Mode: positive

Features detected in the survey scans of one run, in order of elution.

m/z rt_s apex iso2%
112.959 5 1.7e1 -
145.931 6 2.5e1 -
303.888 7 9.1e0 -
135.948 8 1.3e1 -
258.884 9 1.7e1 -
114.970 10 1.2e1 -
115.967 10 1.1e1 -
281.057 10 8.1e0 -
145.931 12 2.0e1 -
117.934 13 1.7e1 -
258.895 13 1.5e1 -
128.031 13 9.1e0 -
159.967 13 9.1e0 -
142.960 14 1.2e1 -
111.028 14 1.1e1 -
114.971 14 1.0e1 -
193.920 14 9.1e0 -
241.886 15 1.0e1 -
135.944 16 1.8e1 -
130.968 18 4.4e1 -
118.943 18 1.3e1 -
139.966 19 1.7e1 -
139.964 20 1.3e1 -
275.896 21 8.1e0 -
184.992 21 9.1e0 -
258.894 22 9.1e0 -
145.931 22 2.1e1 -
145.936 23 2.7e1 -
112.958 23 1.3e1 -
114.969 25 1.1e1 -
139.963 25 8.1e0 -
117.936 26 2.4e1 -
128.952 26 4.6e1 -
146.940 26 8.1e0 -
118.945 27 1.3e1 -
135.947 29 1.2e1 -
145.954 29 1.1e1 -
111.025 29 1.0e1 -
145.932 31 2.3e1 -
107.950 32 1.0e1 -
281.050 32 8.1e0 -
139.027 32 8.1e0 -
139.019 34 1.0e1 -
258.883 36 1.3e1 -
186.960 36 2.6e1 -
113.963 39 4.8e1 -
143.959 39 1.7e1 -
112.957 40 1.2e1 -
195.916 40 8.2e0 -
117.943 41 2.6e1 -
244.948 42 2.2e1 -
100.025 42 4.1e1 -
527.881 42 3.8e1 -
215.914 42 2.9e1 -
123.040 42 2.9e1 -
116.987 42 2.5e1 -
451.902 42 2.4e1 -
265.930 42 2.2e1 -
149.955 42 2.2e1 -
555.861 42 2.0e1 -
124.039 42 1.0e1 -
676.806 42 1.0e1 -
133.002 43 3.9e1 -
112.969 43 3.8e1 -
612.881 43 3.6e1 -
130.017 43 2.5e1 -
115.991 43 2.4e1 -
452.901 43 2.0e1 -
156.015 43 1.1e1 -
481.851 43 1.0e1 -
102.019 43 1.0e1 -
272.944 43 1.9e1 -
153.035 43 1.6e1 -
267.930 43 1.4e1 -
151.950 43 1.4e1 -
105.964 43 1.0e1 -
105.006 44 2.9e1 -
142.962 44 9.1e0 -
258.899 46 3.4e1 -
1075.500 47 5.1e1 -
1270.444 47 4.9e1 -
782.638 47 4.9e1 -
939.565 47 4.8e1 -
1434.360 47 4.7e1 -
1588.283 47 4.6e1 -
1141.484 47 4.4e1 -
1067.514 47 4.8e1 -
981.550 47 4.8e1 -
1528.306 47 4.8e1 -
1308.392 47 4.2e1 -
214.846 49 5.1e1 -
196.877 49 3.4e1 -
554.857 50 3.0e1 -
120.067 51 4.8e1 -
294.839 51 1.6e1 -
520.914 52 1.4e1 -
118.086 52 2.2e1 -
262.105 52 2.1e1 -
510.787 52 1.1e1 -
202.955 53 1.2e1 -
203.054 53 5.1e1 -
489.194 53 1.4e1 -
563.228 54 3.4e1 -
708.225 56 4.7e1 -
696.213 56 4.6e1 -
1579.482 56 3.7e1 -
115.041 56 3.2e1 -
305.130 56 2.3e1 -
255.105 56 2.3e1 -
1750.036 57 4.4e1 -
577.095 57 4.4e1 -
1125.307 57 4.3e1 -
1227.369 57 3.9e1 -
133.061 57 3.7e1 -
204.085 57 3.0e1 -
603.151 57 2.8e1 -
115.039 57 2.7e1 -
867.784 57 2.5e1 -
189.035 57 2.4e1 -
477.165 57 1.7e1 -
475.176 57 5.0e1 -
370.077 57 2.9e1 -
201.088 57 2.6e1 -
1422.380 57 2.4e1 -
354.101 57 2.3e1 -
189.042 57 1.6e1 -
1178.249 58 3.5e1 -
775.132 58 4.8e1 -
777.117 58 4.1e1 -
1201.213 58 3.4e1 -
306.006 58 2.9e1 -
760.131 58 1.2e1 -
433.019 59 2.2e1 -
781.153 59 1.7e1 -
397.038 59 3.4e1 -
495.009 60 4.8e1 -
503.204 60 3.1e1 -
497.006 60 1.6e1 -
531.065 60 4.2e1 -
501.024 60 3.5e1 -
219.027 60 1.2e1 -
433.026 61 3.0e1 -
836.108 61 2.1e1 -
322.972 61 2.0e1 -
305.138 61 1.4e1 -
455.107 61 1.1e1 -
630.943 61 1.0e1 -
460.203 61 4.6e1 -
461.194 61 1.3e1 -
324.006 62 2.4e1 -
321.968 62 2.4e1 -
486.031 62 1.2e1 -
285.918 63 1.2e1 -
128.951 64 1.8e1 -
230.987 64 1.2e1 -
157.013 64 3.3e1 -
306.007 64 1.3e1 -
158.964 65 1.4e1 -
134.043 65 1.1e1 -
205.952 66 2.7e1 -
531.065 66 1.9e1 -
111.029 66 8.8e0 -
231.967 66 1.7e1 -
368.009 66 1.3e1 -
333.957 66 1.2e1 -
291.020 66 1.0e1 -
321.964 67 3.3e1 -
206.962 67 1.0e1 -
322.964 67 3.2e1 -
543.137 67 1.8e1 -
143.957 67 1.2e1 -
159.946 67 1.1e1 -
143.036 68 1.1e1 -
113.964 68 2.7e1 -
334.963 68 1.6e1 -
361.987 69 1.6e1 -
396.029 70 2.9e1 -
261.052 70 2.1e1 -
128.951 71 2.1e1 -
277.111 71 1.5e1 -
128.954 73 2.9e1 -
129.021 74 9.5e0 -
275.991 74 3.0e1 -
277.105 75 2.7e1 -
257.560 75 8.1e0 -
247.042 76 3.5e1 -
127.035 76 1.2e1 -
136.063 77 1.8e1 -
383.080 77 1.4e1 -
114.968 77 9.1e0 -
101.023 78 1.9e1 -
217.131 79 4.9e1 -
308.094 79 3.0e1 -
112.051 79 2.8e1 -
189.041 79 1.6e1 -
115.037 79 1.6e1 -
305.992 80 9.1e0 -
124.040 80 2.2e1 -
147.075 80 1.6e1 -
130.968 81 3.0e1 -
301.939 81 1.6e1 -
117.935 81 1.0e1 -
145.931 81 8.7e0 -
128.950 82 2.9e1 -
166.995 82 2.6e1 -
148.060 82 1.9e1 -
114.972 82 1.3e1 -
247.045 82 2.6e1 -
158.963 84 3.5e1 -
143.035 84 1.7e1 -
277.026 84 1.5e1 -
113.964 84 2.8e1 -
381.081 84 2.4e1 -
115.038 85 9.1e0 -
151.065 86 1.4e1 -
134.039 86 1.2e1 -
191.019 86 1.2e1 -
117.933 86 8.1e0 -
128.954 87 2.3e1 -
303.981 87 1.1e1 -
104.056 88 3.4e1 -
465.970 88 2.2e1 -
257.949 88 2.7e1 -
244.991 88 1.9e1 -
243.986 88 9.8e0 -
148.058 89 2.4e1 -
186.014 89 1.6e1 -
281.986 89 1.3e1 -
431.042 89 1.2e1 -
514.125 89 1.2e1 -
116.068 89 8.1e0 -
322.591 89 2.0e1 -
115.042 89 9.1e0 -
245.949 89 8.1e0 -
175.026 90 2.7e1 -
147.030 90 3.5e1 -
201.958 90 3.3e1 -
263.957 90 2.6e1 -
409.014 90 2.4e1 -
451.980 90 1.8e1 -
229.154 91 4.1e1 -
175.112 91 1.6e1 -
256.129 92 2.0e1 -
145.932 93 1.3e1 -
153.042 94 1.3e1 -
157.010 94 1.2e1 -
111.026 94 1.1e1 -
202.960 94 9.1e0 -
113.964 95 3.7e1 -
365.103 95 1.4e1 -
139.002 96 2.0e1 -
143.957 96 1.2e1 -
215.944 97 1.2e1 -
228.969 98 4.8e1 -
130.965 98 2.8e1 -
211.969 98 2.4e1 -
118.942 100 1.1e1 -
128.952 102 3.0e1 -
322.586 102 1.7e1 -
643.161 102 1.6e1 -
127.037 102 8.1e0 -
143.961 102 1.8e1 -
101.043 103 9.1e0 -
135.945 104 1.4e1 -
514.119 104 1.2e1 -
185.007 105 1.2e1 -
322.082 106 4.3e1 -
117.937 107 2.1e1 -
186.958 108 2.1e1 -
261.051 109 1.4e1 -
142.964 110 9.1e0 -
128.953 110 3.7e1 -
185.009 110 2.3e1 -
343.994 111 4.3e1 -
332.134 111 2.1e1 -
102.091 111 1.1e1 -
344.997 111 3.3e1 -
185.003 112 2.0e1 -
308.087 113 3.4e1 -
229.153 113 3.2e1 -
213.982 114 4.1e1 -
130.049 114 3.7e1 -
102.029 114 1.1e1 -
269.161 114 5.0e1 -
217.952 114 3.6e1 -
615.154 114 1.6e1 -
115.966 114 1.0e1 -
328.143 115 1.0e1 -
215.977 115 9.1e0 -
152.058 115 2.6e1 -
170.045 116 3.2e1 -
430.158 116 1.9e1 -
114.974 116 1.2e1 -
260.163 119 2.2e1 -
111.975 119 1.2e1 -
241.154 120 2.2e1 -
145.934 120 1.5e1 -
111.029 120 1.1e1 -
418.985 120 1.0e1 -
186.957 121 2.2e1 -
111.016 122 1.0e1 -
194.114 122 9.1e0 -
288.201 124 1.2e1 -
117.939 125 1.1e1 -
115.964 127 1.4e1 -
186.960 129 2.5e1 -
145.930 129 1.6e1 -
422.114 131 1.9e1 -
112.957 131 1.4e1 -
143.960 132 1.4e1 -
117.957 133 8.1e0 -
221.086 134 9.1e0 -
111.024 134 1.7e1 -
114.972 135 1.4e1 -
117.938 136 1.1e1 -
160.075 138 3.4e1 -
186.958 139 2.6e1 -
171.995 139 1.2e1 -
189.124 141 2.8e1 -
130.013 141 8.1e0 -
158.004 142 1.9e1 -
111.018 142 1.8e1 -
186.955 143 2.7e1 -
325.093 143 1.9e1 -
143.963 144 1.0e1 -
217.157 145 2.5e1 -
111.021 145 2.3e1 -
128.952 146 4.4e1 -
112.956 146 8.1e0 -
128.955 147 3.9e1 -
376.176 147 9.4e0 -
139.027 148 1.0e1 -
117.934 148 9.7e0 -
247.131 149 3.5e1 -
159.964 150 1.1e1 -
202.950 150 9.1e0 -
143.959 151 9.1e0 -
114.974 152 1.3e1 -
145.931 152 1.2e1 -
111.983 153 1.0e1 -
158.007 154 1.6e1 -
338.110 154 1.1e1 -
131.049 154 2.6e1 -
114.970 156 1.2e1 -
141.961 156 4.1e1 -
145.931 158 1.7e1 -
110.018 158 1.0e1 -
112.960 160 9.1e0 -
100.506 160 9.1e0 -
369.997 161 4.6e1 -
261.042 161 3.2e1 -
159.967 161 1.0e1 -
115.968 162 1.1e1 -
242.102 163 2.2e1 -
441.148 164 3.7e1 -
111.988 164 8.2e0 -
281.144 166 1.6e1 -
279.130 166 1.6e1 -
117.934 166 9.1e0 -
158.004 167 1.6e1 -
114.968 168 1.5e1 -
112.955 168 9.1e0 -
139.024 168 8.1e0 -
141.962 168 4.5e1 -
128.954 168 4.4e1 -
242.145 168 9.1e0 -
343.194 168 9.1e0 -
186.955 169 2.1e1 -
145.928 169 1.3e1 -
169.985 169 9.5e0 -
110.019 170 9.4e0 -
112.019 170 1.2e1 -
100.507 170 8.1e0 -
114.972 172 1.5e1 -
112.958 172 1.4e1 -
111.985 172 1.2e1 -
132.104 173 1.9e1 -
186.958 176 2.8e1 -
111.020 178 2.9e1 -
332.213 178 1.0e1 -
435.154 178 1.6e1 -
130.006 178 8.1e0 -
115.965 179 1.3e1 -
145.931 180 1.6e1 -
261.130 180 1.3e1 -
112.960 180 8.5e0 -
235.063 181 2.2e1 -
139.023 181 1.2e1 -
169.977 181 1.1e1 -
117.937 182 1.0e1 -
111.988 182 9.3e0 -
159.967 182 9.1e0 -
261.136 182 2.0e1 -
114.969 182 1.4e1 -
347.048 183 2.1e1 -
186.954 183 2.3e1 -
128.952 185 4.6e1 -
158.004 185 1.4e1 -
112.958 187 1.1e1 -
186.960 187 2.7e1 -
